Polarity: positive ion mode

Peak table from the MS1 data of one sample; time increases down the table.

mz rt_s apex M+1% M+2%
157.136 159 1.9e1 - -
203.138 159 5.1e1 - -
217.106 160 4.7e1 - -
355.098 160 3.9e1 - -
422.156 163 4.4e1 - -
184.096 163 1.8e1 - -
173.128 164 3.3e1 - -
331.200 164 2.0e1 - -
132.101 164 1.6e1 - -
128.950 166 3.6e1 - -
158.082 166 1.6e1 - -
260.162 167 4.5e1 - -
309.089 167 1.5e1 - -
322.210 167 6.2e1 - -
143.118 167 1.3e1 - -
516.222 168 2.5e1 - -
111.019 168 2.2e1 - -
130.967 169 4.7e1 - -
141.959 169 3.5e1 - -
132.102 172 3.9e1 - -
128.953 173 4.5e1 - -
111.022 174 1.9e1 - -
363.157 175 6.7e1 - -
360.212 175 3.1e1 - -
213.154 175 1.4e1 - -
145.930 175 1.3e1 - -
335.110 176 3.6e1 - -
261.146 176 1.3e1 - -
320.132 177 4.6e1 - -
243.137 177 4.1e1 - -
141.959 177 4.0e1 - -
135.102 177 3.3e1 - -
128.954 179 3.2e1 - -
111.018 180 1.7e1 - -
141.961 180 3.0e1 - -
332.179 182 1.3e1 - -
197.995 185 1.5e1 - -
318.160 186 1.4e1 - -
116.071 186 1.3e1 - -
186.953 187 1.8e1 - -
157.086 188 4.2e1 - -
111.020 190 2.6e1 - -
146.059 192 5.6e1 - -
130.064 192 2.5e1 - -
192.068 192 1.8e1 - -
594.201 193 2.5e1 - -
353.086 194 5.0e1 - -
186.956 194 2.4e1 - -
442.007 194 1.7e1 - -
267.130 194 5.1e1 - -
406.136 194 4.2e1 - -
308.170 194 2.4e1 - -
265.147 196 1.4e1 - -
128.951 197 5.3e1 - -
743.188 197 3.2e1 - -
141.960 198 4.3e1 - -
420.135 198 4.2e1 - -
111.982 198 1.4e1 - -
495.173 198 1.3e1 - -
186.959 199 2.4e1 - -
383.094 199 3.4e1 - -
170.052 200 1.4e1 - -
265.154 201 5.0e1 - -
573.245 201 5.1e1 - -
727.198 201 1.7e1 - -
581.150 202 6.1e1 33 -
145.086 202 2.9e1 - -
600.167 202 1.9e1 - -
524.738 203 2.1e1 - -
552.247 204 3.4e1 - -
111.018 206 2.4e1 - -
449.160 207 5.9e1 - -
147.044 208 1.7e1 - -
112.961 208 1.3e1 - -
186.955 208 2.2e1 - -
128.954 209 4.6e1 - -
344.180 211 1.5e1 - -
259.108 211 3.8e1 - -
433.232 211 1.9e1 - -
141.959 212 3.1e1 - -
457.107 213 5.7e1 - -
744.201 213 3.6e1 - -
117.091 214 4.3e1 - -
363.102 214 3.2e1 - -
127.075 214 2.9e1 - -
233.981 214 2.1e1 - -
556.262 214 1.4e1 - -
293.117 215 2.8e1 - -
556.102 215 1.4e1 - -
680.062 216 2.5e1 - -
292.123 216 1.6e1 - -
1795.357 216 5.6e1 - -
1217.191 216 2.9e1 66 -
565.147 216 2.4e1 - -
634.550 216 1.8e1 - -
924.116 216 1.6e1 - -
1798.344 216 1.3e1 - -
1185.273 217 2.7e1 - -
581.706 217 2.7e1 - -
598.154 217 1.8e1 - -
318.032 217 1.6e1 - -
597.136 217 4.3e1 - -
544.020 217 1.6e1 - -
440.171 219 1.7e1 - -
436.173 220 6.5e1 - -
727.204 220 4.8e1 - -
141.961 220 3.9e1 - -
391.094 220 2.7e1 - -
468.108 220 4.9e1 - -
444.207 220 4.1e1 - -
191.143 221 3.5e1 - -
565.161 221 2.7e1 - -
111.981 221 1.5e1 - -
293.117 221 5.1e1 - -
147.117 221 2.0e1 - -
147.044 222 3.6e1 - -
655.184 222 2.5e1 48 -
186.958 222 2.3e1 - -
622.220 223 1.9e1 - -
437.193 223 5.0e1 - -
130.968 223 4.2e1 - -
243.048 223 4.1e1 - -
111.019 224 2.2e1 - -
110.019 224 1.4e1 - -
727.209 225 5.2e1 - -
182.982 225 1.4e1 - -
128.952 226 4.0e1 - -
245.183 227 3.4e1 - -
451.124 227 3.0e1 - -
130.964 227 3.7e1 - -
634.051 228 4.4e1 - -
263.141 228 1.6e1 - -
744.212 228 1.5e1 - -
680.065 228 6.4e1 - -
607.598 228 5.2e1 - -
1164.297 228 2.2e1 - -
1247.215 228 1.5e1 - -
1216.213 229 5.7e1 53 -
681.077 229 4.8e1 - -
338.546 229 3.1e1 - -
1797.356 229 1.9e1 - -
159.105 229 1.6e1 - -
1184.279 229 5.7e1 - -
565.139 229 2.4e1 - -
724.067 229 2.3e1 - -
728.207 230 4.5e1 - -
473.238 230 3.6e1 - -
407.171 231 2.6e1 - -
461.115 231 2.1e1 - -
598.139 231 1.4e1 - -
585.825 232 4.1e1 - -
1795.337 232 3.7e1 - -
338.540 232 3.2e1 - -
1796.367 232 2.6e1 - -
1185.254 233 3.0e1 - -
341.136 233 2.2e1 - -
359.230 233 1.8e1 - -
588.136 233 4.5e1 - -
445.105 233 2.5e1 - -
1747.356 233 2.2e1 - -
592.105 234 5.4e1 - -
1176.278 234 1.9e1 - -
463.178 235 6.7e1 - -
1175.309 235 4.9e1 - -
524.150 235 4.5e1 - -
1277.225 236 5.0e1 - -
617.159 236 2.6e1 - -
1887.409 236 2.2e1 - -
1854.424 236 2.2e1 - -
754.060 236 2.1e1 - -
627.149 236 6.5e1 - -
649.108 236 4.5e1 - -
625.146 236 2.9e1 - -
1259.260 236 2.2e1 - -
215.129 236 1.7e1 - -
447.089 237 6.4e1 - -
333.036 237 2.2e1 - -
787.202 238 6.0e1 - -
461.259 238 2.8e1 - -
325.136 238 2.4e1 - -
177.056 238 2.1e1 - -
338.055 239 2.3e1 - -
291.171 239 6.7e1 - -
112.014 240 1.3e1 - -
209.156 241 5.0e1 - -
141.962 241 3.2e1 - -
583.155 241 2.7e1 - -
411.197 242 4.2e1 - -
111.019 242 2.4e1 - -
355.059 242 1.9e1 - -
141.959 242 3.3e1 - -
263.141 242 2.5e1 - -
128.952 243 4.1e1 - -
660.802 243 3.5e1 - -
437.223 243 4.3e1 - -
580.141 243 1.5e1 - -
618.057 244 4.4e1 - -
664.069 244 3.8e1 - -
549.143 244 1.8e1 - -
452.229 244 3.6e1 - -
